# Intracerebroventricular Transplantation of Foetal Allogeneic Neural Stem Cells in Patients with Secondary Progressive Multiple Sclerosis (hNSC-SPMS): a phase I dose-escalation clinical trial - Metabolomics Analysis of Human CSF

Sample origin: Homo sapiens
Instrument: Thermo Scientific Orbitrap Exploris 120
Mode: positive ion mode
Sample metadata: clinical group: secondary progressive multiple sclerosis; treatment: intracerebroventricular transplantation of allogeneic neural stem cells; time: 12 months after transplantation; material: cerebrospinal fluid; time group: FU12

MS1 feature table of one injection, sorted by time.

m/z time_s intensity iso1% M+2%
131.5336 270 6.4e4 - -
191.0012 270 4.7e4 - -
151.0754 270 4.2e4 - -
215.1278 271 4.3e4 - -
315.0930 271 4.6e4 - -
98.0160 272 7.1e4 - -
170.4880 272 4.5e4 - -
73.5318 272 1.1e5 - -
98.0156 272 5.0e4 - -
257.2668 272 4.5e4 - -
365.1936 273 4.6e4 - -
373.0809 273 4.4e4 - -
76.0393 273 6.3e4 - -
119.0294 274 9.3e4 - -
98.0159 274 6.0e4 - -
329.2687 274 4.7e4 - -
71.0290 275 4.4e4 - -
292.3757 275 5.0e4 - -
199.1693 276 4.5e4 - -
98.0161 276 5.1e4 - -
114.0915 277 4.3e4 - -
88.0232 278 4.7e4 - -
111.5302 278 4.5e4 - -
77.0011 278 4.5e4 - -
283.2268 278 4.9e4 - -
98.0162 279 4.8e4 - -
193.9891 280 4.9e4 - -
116.5243 280 4.4e4 - -
201.9725 280 4.3e4 - -
101.0118 281 7.4e4 - -
112.5191 281 4.5e4 - -
87.5055 282 5.0e4 - -
119.0294 282 8.4e4 - -
333.5475 282 4.7e4 - -
90.5071 283 5.1e5 - -
155.9936 283 6.1e4 - -
112.5197 283 5.9e4 - -
119.0293 284 5.9e4 - -
87.5056 285 4.3e4 - -
98.0162 285 6.5e4 - -
369.3000 287 4.2e4 - -
171.1015 288 4.5e4 - -
296.5380 288 4.2e4 - -
112.5196 291 5.7e4 - -
160.9721 291 4.5e4 - -
255.3755 291 5.3e4 - -
266.8835 293 4.5e4 - -
113.0295 293 4.2e4 - -
98.0157 294 5.6e4 - -
